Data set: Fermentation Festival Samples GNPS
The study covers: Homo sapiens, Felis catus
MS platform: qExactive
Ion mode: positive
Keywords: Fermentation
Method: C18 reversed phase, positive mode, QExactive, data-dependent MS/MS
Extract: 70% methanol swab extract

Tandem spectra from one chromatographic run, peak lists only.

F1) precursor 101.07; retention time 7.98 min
Dominant, >25%: 101.0792; 101.0712
Minor, <5%: 101.1078

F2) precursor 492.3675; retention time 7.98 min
Dominant, >25%: 309.2781; 149.0595
Intermediate, 5-25%: 295.2624; 163.0750; 105.0337
Minor, <5%: 363.1720; 121.1012; 109.1014

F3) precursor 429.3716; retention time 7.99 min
Dominant, >25%: 411.3608; 393.3505; 253.1955; 175.1114; 157.1008; 147.1165; 109.1012; 107.0858
Intermediate, 5-25%: 429.3723; 271.2043; 229.1581; 213.1639; 185.1329; 161.1321; 159.1168; 149.1327; 145.1007; 135.1165; 133.1011; 123.1165; 121.1012; 111.1169

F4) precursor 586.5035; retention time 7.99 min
Dominant, >25%: 295.2260; 277.2157; 109.1014
Intermediate, 5-25%: 259.2050; 249.2208; 189.1116; 181.1215; 179.1425; 173.1168; 161.1322; 149.1316; 139.1115; 137.0966; 135.1165; 133.1008; 125.0963; 123.1168; 121.1012; 119.0855; 111.1168; 107.0859; 105.0706

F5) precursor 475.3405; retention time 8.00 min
Dominant, >25%: 309.2780; 149.0595
Intermediate, 5-25%: 163.0752; 105.0337
Minor, <5%: 363.1707; 307.1086; 295.2633; 251.0467; 121.1012; 111.1167; 109.1012

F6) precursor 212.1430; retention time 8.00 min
Dominant, >25%: 212.1431; 181.1011
Intermediate, 5-25%: 120.0805
Minor, <5%: 175.8439

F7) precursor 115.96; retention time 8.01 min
Dominant, >25%: 116.1435; 116.1068; 115.9643
Intermediate, 5-25%: 116.0706

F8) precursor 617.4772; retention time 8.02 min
Dominant, >25%: 617.4760
Intermediate, 5-25%: 335.2184; 333.1657; 195.1000
Minor, <5%: 367.9831; 317.2091; 249.9570

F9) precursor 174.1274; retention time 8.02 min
Dominant, >25%: 174.1275; 146.0962
Intermediate, 5-25%: 134.0965; 132.0805; 118.0651
Minor, <5%: 159.1044; 150.9411; 138.0810; 118.1214

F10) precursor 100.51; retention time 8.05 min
Dominant, >25%: 100.0760
Intermediate, 5-25%: 100.1124
Minor, <5%: 100.9570

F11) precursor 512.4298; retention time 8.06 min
Dominant, >25%: 211.1323; 193.1221; 175.1114; 147.1163; 133.1010; 113.0599; 101.0601
Intermediate, 5-25%: 471.3726; 165.1273; 157.1010; 151.1113; 129.0543; 125.0595; 105.0699
Minor, <5%: 131.0845; 119.0851

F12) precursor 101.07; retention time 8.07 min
Dominant, >25%: 101.0792; 101.0713
Intermediate, 5-25%: 101.1077

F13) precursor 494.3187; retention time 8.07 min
Dominant, >25%: 365.1668; 309.1043; 253.0418
Intermediate, 5-25%: 421.2293
Minor, <5%: 447.3453; 383.1769; 327.1144; 147.1167

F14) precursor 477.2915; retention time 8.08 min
Dominant, >25%: 365.1669; 309.1045; 253.0419
Minor, <5%: 348.1776; 327.1154; 147.1165

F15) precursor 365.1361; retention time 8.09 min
Dominant, >25%: 365.1372; 253.0422
Intermediate, 5-25%: 203.0523; 185.0421
Minor, <5%: 243.0974

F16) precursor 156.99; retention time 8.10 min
Dominant, >25%: 115.9642
Intermediate, 5-25%: 133.9744
Minor, <5%: 116.9719

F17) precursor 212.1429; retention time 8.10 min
Dominant, >25%: 212.1431; 181.1004
Intermediate, 5-25%: 120.0809

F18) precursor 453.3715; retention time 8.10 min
Dominant, >25%: 393.3506; 243.2102; 215.1791; 213.1634; 203.1790; 137.1323; 123.1168; 109.1014
Intermediate, 5-25%: 269.2256; 255.2102; 241.1944; 201.1634; 199.1477; 189.1635; 187.1477; 179.1792; 175.1478; 173.1323; 149.1322; 135.1168; 121.1012; 107.0857

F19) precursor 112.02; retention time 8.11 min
Dominant, >25%: 100.9570
Intermediate, 5-25%: 107.0126; 104.9519

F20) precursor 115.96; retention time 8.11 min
Dominant, >25%: 116.1435; 116.1068; 115.9642
Intermediate, 5-25%: 116.0707

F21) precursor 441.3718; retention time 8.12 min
Dominant, >25%: 441.3719; 303.2310; 271.2414; 245.2260; 149.1322; 137.1323; 135.1167; 133.1011; 123.1169; 121.1013; 109.1014; 107.0858
Intermediate, 5-25%: 257.2258; 231.2102; 205.1951; 189.1632; 175.1480; 163.1481; 161.1320; 147.1166; 119.0856; 111.1170

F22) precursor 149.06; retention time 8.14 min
Dominant, >25%: 149.0596; 105.0338
Intermediate, 5-25%: 121.0285
Minor, <5%: 121.9669; 111.0439

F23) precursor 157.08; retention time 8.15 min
Dominant, >25%: 157.0837; 115.9642
Intermediate, 5-25%: 133.9746
Minor, <5%: 116.9718

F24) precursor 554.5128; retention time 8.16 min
Dominant, >25%: 264.2682
Intermediate, 5-25%: 282.2782; 252.2676
Minor, <5%: 488.4768; 280.2639

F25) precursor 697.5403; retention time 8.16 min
Dominant, >25%: 697.5485; 449.3038
Intermediate, 5-25%: 514.4606; 323.2552; 233.1528
Minor, <5%: 347.0588; 199.1728; 144.1744; 130.0330; 110.9946

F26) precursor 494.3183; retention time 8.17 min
Dominant, >25%: 365.1669; 309.1043; 253.0419
Minor, <5%: 426.7978; 421.2312; 336.8031; 160.0665; 131.0952

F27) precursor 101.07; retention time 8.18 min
Dominant, >25%: 101.0712
Intermediate, 5-25%: 101.1077; 101.0792
Minor, <5%: 101.1157; 101.0350

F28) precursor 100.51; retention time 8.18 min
Dominant, >25%: 100.0760
Intermediate, 5-25%: 100.1123
Minor, <5%: 100.9571

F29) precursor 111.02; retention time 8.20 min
Dominant, >25%: 106.0149; 102.9564

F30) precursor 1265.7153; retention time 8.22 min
Dominant, >25%: 1265.7205; 983.4640
Intermediate, 5-25%: 1009.4748; 509.1457
Minor, <5%: 999.1609; 779.5607; 737.8710; 454.9936; 401.2879; 381.2502; 176.0226; 123.1121; 103.9855
